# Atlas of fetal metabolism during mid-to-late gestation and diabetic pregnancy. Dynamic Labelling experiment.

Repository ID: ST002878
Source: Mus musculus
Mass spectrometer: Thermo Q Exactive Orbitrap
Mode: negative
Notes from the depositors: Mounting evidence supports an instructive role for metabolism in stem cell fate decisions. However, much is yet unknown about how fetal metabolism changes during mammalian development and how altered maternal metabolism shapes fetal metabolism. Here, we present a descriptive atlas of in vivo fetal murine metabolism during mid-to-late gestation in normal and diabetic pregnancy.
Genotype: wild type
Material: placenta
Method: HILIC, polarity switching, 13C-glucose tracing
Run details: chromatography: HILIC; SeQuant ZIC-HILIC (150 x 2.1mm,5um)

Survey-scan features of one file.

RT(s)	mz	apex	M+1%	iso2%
955	343.817	3.7e4	-	-
955	497.702	3.3e4	-	-
955	139.980	3.3e4	-	-
955	500.706	3.1e4	-	-
955	703.577	2.9e4	-	-
955	481.728	2.7e4	-	-
955	460.752	2.7e4	-	-
955	322.840	2.7e4	-	-
955	196.905	2.6e4	-	-
955	362.794	2.5e4	-	-
955	116.965	2.5e4	-	-
955	558.710	2.4e4	-	-
955	812.523	2.3e4	-	-
955	222.020	2.0e4	-	-
955	854.506	2.0e4	-	-
955	280.849	1.8e4	-	-
955	705.576	1.7e4	-	-
958	97.982	2.3e5	-	-
958	650.595	2.1e5	16	69
958	119.000	2.0e5	-	-
958	392.783	1.7e5	-	-
958	476.726	1.6e5	-	-
958	439.739	1.5e5	-	-
958	219.881	1.4e5	-	-
958	296.823	1.4e5	-	-
958	359.791	1.4e5	-	-
958	218.913	1.3e5	-	-
958	614.638	1.3e5	-	-
958	570.648	1.3e5	-	-
958	438.770	1.2e5	-	-
958	536.727	1.2e5	-	-
958	378.768	1.2e5	-	-
958	596.666	1.1e5	-	-
958	574.684	1.0e5	-	-
958	310.837	1.0e5	-	-
958	401.783	1.0e5	-	-
958	516.679	9.8e4	-	-
958	256.869	9.4e4	-	-
958	300.858	8.9e4	-	-
958	179.928	8.8e4	-	-
958	495.705	8.8e4	-	-
958	423.765	8.6e4	-	-
958	788.507	8.4e4	-	-
958	115.974	8.2e4	-	-
958	712.596	8.2e4	-	-
958	790.505	7.9e4	-	-
958	434.734	7.8e4	-	-
958	174.923	7.7e4	-	-
958	317.822	7.4e4	-	-
958	926.418	7.3e4	-	-
958	577.650	7.2e4	-	-
958	212.879	6.8e4	-	-
958	750.551	6.7e4	-	-
958	674.639	6.6e4	-	-
958	394.780	6.4e4	-	-
958	752.550	6.4e4	-	-
958	441.736	6.4e4	-	-
958	928.417	6.1e4	-	-
958	576.682	5.9e4	-	-
958	270.848	5.3e4	-	-
958	890.462	5.2e4	-	-
958	195.941	5.2e4	-	-
958	714.594	5.1e4	-	-
958	538.726	4.9e4	-	-
958	366.793	4.9e4	-	-
958	150.946	4.8e4	-	-
958	888.463	4.6e4	-	-
958	314.850	4.3e4	-	-
958	141.953	4.2e4	-	-
958	654.592	4.1e4	-	-
958	579.649	4.1e4	-	-
958	100.963	4.1e4	-	-
958	712.563	4.0e4	-	-
958	539.694	4.0e4	-	-
958	676.638	3.9e4	-	-
958	706.562	3.9e4	-	-
958	81.969	3.9e4	-	-
958	398.816	3.9e4	-	-
958	616.636	3.9e4	-	-
958	636.684	3.9e4	-	-
958	403.781	3.8e4	-	-
958	159.005	3.8e4	-	-
958	373.788	3.6e4	-	-
958	844.474	3.4e4	-	-
958	708.560	3.4e4	-	-
958	850.508	3.4e4	-	-
958	478.724	3.1e4	-	-
958	232.904	2.9e4	-	-
958	846.471	2.8e4	-	-
958	968.410	2.8e4	-	-
958	572.646	2.8e4	-	-
958	418.761	2.8e4	-	-
958	84.008	2.7e4	-	-
958	138.990	2.7e4	-	-
958	455.733	2.7e4	-	-
958	188.902	2.7e4	-	-
958	892.462	2.6e4	-	-
958	754.550	2.5e4	63	-
958	834.534	2.4e4	-	-
958	150.958	2.2e4	-	-
958	638.619	2.2e4	-	-
958	396.795	2.2e4	-	-
958	408.759	2.0e4	-	-
958	179.909	1.8e4	-	-
958	776.530	1.8e4	-	-
958	793.542	1.7e4	-	-
958	236.124	1.7e4	-	-
961	912.442	6.6e4	-	-
961	910.445	6.0e4	-	-
961	774.532	5.0e4	-	-
961	734.578	5.0e4	-	-
961	690.588	4.2e4	-	-
961	874.487	3.5e4	-	-
961	116.952	3.2e4	-	-
961	644.607	2.6e4	-	-
961	828.501	2.6e4	-	-
961	546.671	2.5e4	-	-
961	711.564	2.3e4	-	-
961	966.412	2.3e4	-	-
961	182.909	2.2e4	-	-
961	643.608	2.2e4	-	-
961	464.726	2.0e4	-	-
961	699.588	1.8e4	-	-
961	574.651	1.6e4	-	-
961	326.814	1.5e4	-	-
961	836.532	1.5e4	-	-
961	205.159	1.4e4	-	-
961	724.584	1.2e4	-	-
965	736.576	4.1e4	-	-
965	696.622	3.8e4	-	-
965	658.666	2.1e4	-	-
965	556.672	2.1e4	-	-
965	563.674	2.0e4	-	-
965	523.720	1.5e4	-	-
968	125.958	1.1e5	-	-
968	756.560	5.4e4	-	-
968	894.469	5.4e4	-	-
968	896.469	4.1e4	-	-
968	674.613	3.6e4	-	-
968	758.558	3.3e4	-	-
968	718.604	3.1e4	-	-
968	582.690	2.1e4	-	-
972	235.120	1.1e5	-	-
972	602.674	8.3e4	-	-
972	482.734	7.8e4	-	-
972	400.789	7.7e4	-	-
972	545.703	4.0e4	-	-
972	530.697	2.7e4	-	-
972	292.191	2.1e4	-	-
972	235.133	1.9e4	-	-
975	464.762	2.3e5	-	-
975	520.728	1.1e5	-	-
975	504.755	1.1e5	-	-
975	344.822	9.8e4	-	-
975	269.879	8.7e4	-	-
975	325.846	6.8e4	-	-
975	570.726	6.2e4	-	-
975	466.760	6.1e4	-	-
975	384.815	5.1e4	-	-
975	298.876	2.3e4	-	-
975	360.836	2.1e4	-	-
975	195.050	1.2e4	-	-
978	448.788	1.9e5	-	-
978	488.781	1.0e5	-	-
978	262.877	7.2e4	-	-
978	375.843	6.8e4	-	-
978	309.872	6.6e4	-	-
978	391.817	6.1e4	-	-
978	328.848	5.9e4	-	-
978	554.752	5.4e4	-	-
978	450.786	3.8e4	-	-
978	187.933	3.5e4	-	-
978	482.775	2.7e4	-	-
978	497.780	2.5e4	-	-
978	304.869	2.4e4	-	-
978	282.902	2.2e4	-	-
978	409.929	2.1e4	-	-
978	222.923	1.7e4	-	-
978	192.914	1.5e4	-	-
978	414.812	1.1e4	-	-
982	432.814	2.2e5	-	-
982	178.933	1.7e5	-	-
982	472.807	9.3e4	-	-
982	253.905	6.3e4	-	-
982	538.777	4.6e4	-	-
982	368.841	3.1e4	-	-
982	327.984	2.8e4	-	-
982	434.812	2.8e4	-	-
982	578.771	2.7e4	-	-
982	415.836	2.6e4	-	-
982	466.802	2.5e4	-	-
982	594.744	2.5e4	-	-
982	481.806	1.8e4	-	-
982	101.979	1.6e4	-	-
982	400.830	1.5e4	-	-
982	250.918	1.5e4	-	-
982	388.865	1.4e4	-	-
982	474.806	1.3e4	-	-
982	506.795	1.3e4	-	-
982	480.784	1.2e4	-	-
985	393.956	3.4e4	-	-
985	572.766	2.4e4	-	-
985	514.772	2.0e4	-	-
985	284.898	1.9e4	-	-
985	288.895	1.8e4	-	-
985	644.742	1.8e4	-	-
985	504.803	1.7e4	-	-
985	240.889	1.7e4	-	-
985	328.887	1.7e4	-	-
985	322.893	1.6e4	-	-
985	332.867	1.6e4	-	-
985	620.736	1.2e4	-	-
985	490.821	1.2e4	-	-
985	210.080	1.2e4	-	-
985	465.808	1.1e4	-	-
985	566.760	1.1e4	-	-
985	598.757	1.1e4	-	-
985	172.928	9.9e3	-	-
985	320.874	8.8e3	-	-
989	456.833	1.0e5	-	-
989	293.898	7.8e4	-	-
989	359.869	6.1e4	-	-
989	522.803	4.3e4	-	-
989	498.798	3.2e4	-	-
989	392.833	3.0e4	-	-
989	450.828	2.4e4	-	-
989	628.767	2.3e4	-	-
989	398.839	2.1e4	-	-
989	562.796	2.1e4	-	-
989	399.862	1.8e4	-	-
989	310.885	1.8e4	-	-
989	556.792	1.7e4	-	-
989	465.833	1.6e4	-	-
989	109.985	1.5e4	-	-
989	358.847	1.5e4	-	-
989	384.857	1.5e4	-	-
989	280.882	1.4e4	-	-
989	539.912	1.3e4	-	-
989	355.872	1.3e4	-	-
989	586.749	1.2e4	-	-
989	605.884	1.2e4	-	-
989	678.730	1.1e4	-	-
989	750.708	1.0e4	-	-
989	407.841	1.0e4	-	-
989	621.857	1.0e4	-	-
989	656.751	9.8e3	-	-
989	564.770	9.3e3	-	-
989	684.735	8.9e3	-	-
989	645.876	8.7e3	-	-
993	433.948	2.6e4	-	-
993	146.965	2.2e4	-	-
993	404.838	2.0e4	-	-
993	340.908	1.4e4	-	-
993	408.853	1.4e4	-	-
993	375.866	1.4e4	-	-
993	291.199	1.3e4	-	-
993	596.785	1.2e4	-	-
993	550.786	1.1e4	-	-
993	686.709	9.7e3	-	-
996	499.920	2.1e4	-	-
996	604.763	1.8e4	-	-
996	145.982	1.6e4	-	-
996	612.794	1.5e4	-	-
996	166.060	1.4e4	-	-
996	180.960	1.2e4	-	-
996	351.857	1.1e4	-	-
996	302.898	1.0e4	-	-
996	293.919	8.9e3	-	-
1000	268.924	1.4e5	-	-
1000	277.924	1.3e5	-	-
1000	184.966	5.8e4	-	-
1000	506.830	3.2e4	-	-
1000	464.811	1.9e4	-	-
1000	434.852	1.7e4	-	-
1000	272.921	1.4e4	-	-
1000	540.818	1.2e4	-	-
1000	406.880	1.0e4	-	-
1003	400.867	2.3e5	6	3
1003	206.949	2.0e5	-	-
1003	440.859	7.1e4	-	-
1003	237.931	6.8e4	-	-
1003	343.895	5.8e4	-	-
1003	166.956	2.4e4	-	-
1003	306.921	2.2e4	-	-
1003	347.885	1.8e4	-	-
1003	368.882	1.7e4	-	-
1003	546.823	1.5e4	-	-
1003	449.859	1.1e4	-	-
1003	662.757	1.0e4	-	-
1007	312.913	1.3e5	-	-
1007	171.959	7.7e4	-	-
1007	240.949	2.4e4	-	-
1007	304.900	1.8e4	-	-
1007	286.924	1.8e4	-	-
1007	436.841	1.5e4	-	-
1007	372.892	1.4e4	-	-
1007	570.776	1.4e4	-	-
1007	558.764	1.3e4	-	-
1007	359.890	1.3e4	-	-
1007	449.834	1.2e4	-	-
1007	457.820	1.1e4	-	-
1007	429.837	1.1e4	-	-
1007	474.847	9.7e3	-	-
1007	692.717	8.9e3	-	-
1010	589.909	1.7e4	-	-
1010	383.888	1.1e4	-	-
1010	211.952	9.7e3	-	-
1010	543.789	9.1e3	-	-
1010	269.928	8.8e3	-	-
1013	202.951	1.5e4	-	-
1013	488.828	1.4e4	-	-
1013	253.926	1.3e4	-	-
1013	370.871	1.2e4	-	-
1013	401.835	8.8e3	-	-
1017	523.938	2.1e4	-	-
1017	158.943	1.5e4	-	-
1017	588.788	1.2e4	-	-
1017	325.183	9.4e3	-	-
1024	156.907	9.4e4	19	30
1024	160.909	2.9e4	-	-
1024	234.885	1.0e4	-	-
1027	417.974	4.2e4	-	-
1031	224.915	3.6e4	-	-
1031	448.836	2.3e4	-	-
1031	670.736	1.0e4	-	-
1031	166.047	8.8e3	-	-
1034	198.935	1.2e4	-	-
1034	477.817	1.1e4	-	-
1034	166.046	1.1e4	-	-
1034	629.902	9.6e3	-	-
1034	131.070	9.3e3	-	-
1034	238.928	9.2e3	-	-
1037	377.982	6.4e4	-	-
1037	412.826	9.2e3	-	-
1041	266.928	3.7e4	-	-
1041	264.908	2.0e4	-	-
1041	426.857	1.5e4	-	-
1041	105.935	1.4e4	-	-
1041	348.882	1.2e4	-	-
1041	548.795	9.6e3	-	-
1041	163.962	8.8e3	-	-
1044	260.929	2.8e4	-	-
1044	442.831	1.8e4	-	-
1044	282.910	1.8e4	-	-
1044	361.003	1.1e4	-	-
1048	483.946	2.9e4	-	-
1048	343.869	2.7e4	-	-
1048	363.866	1.7e4	-	-
1048	105.044	9.6e3	-	-
1051	382.864	4.3e4	-	-
1051	396.851	1.5e4	-	-
1051	366.887	1.1e4	-	-
1051	522.816	1.0e4	-	-
1055	321.011	2.0e4	-	-
1055	425.851	9.7e3	-	-
1061	482.823	4.0e4	-	-
1061	432.826	1.2e4	-	-
1065	360.887	2.5e4	-	-
1065	166.060	1.3e4	-	-
1065	325.893	1.1e4	-	-
1068	420.853	1.1e4	-	-
1068	199.060	1.0e4	-	-
1072	476.818	3.7e4	-	-
1072	290.888	2.1e4	-	-
1072	323.873	1.4e4	-	-
1075	300.916	3.0e4	-	-
1079	342.871	3.3e4	-	-
1082	460.843	2.1e4	-	-
1082	303.911	9.8e3	-	-
1085	340.867	1.4e4	-	-
1089	542.790	1.9e4	-	-
1092	355.877	2.6e4	-	-
1092	582.782	1.6e4	-	-
1096	377.859	2.5e4	-	-
1096	400.840	1.3e4	-	-
1096	386.846	1.3e4	-	-
1096	438.864	9.0e3	-	-
1099	520.807	2.5e4	-	-
1099	311.168	1.2e4	-	-
1099	118.950	1.1e4	-	-
1102	416.852	3.9e4	-	-
1102	286.911	9.0e3	-	-
1106	385.860	2.0e4	-	-
1106	174.961	1.3e4	-	-
1113	234.920	1.3e4	-	-
1113	380.844	1.1e4	-	-
1113	496.805	1.0e4	-	-
1113	438.823	8.6e3	-	-
1116	208.934	1.7e4	-	-
1116	319.898	1.2e4	-	-
1120	321.894	9.0e3	-	-
1123	458.806	1.3e4	-	-
1123	262.919	9.3e3	-	-
1123	325.183	8.9e3	-	-
1126	358.879	1.1e4	-	-
1130	166.060	1.4e4	-	-
1130	380.861	1.1e4	-	-
1136	347.858	1.2e4	-	-
1136	367.853	9.9e3	-	-
1136	540.799	9.1e3	-	-
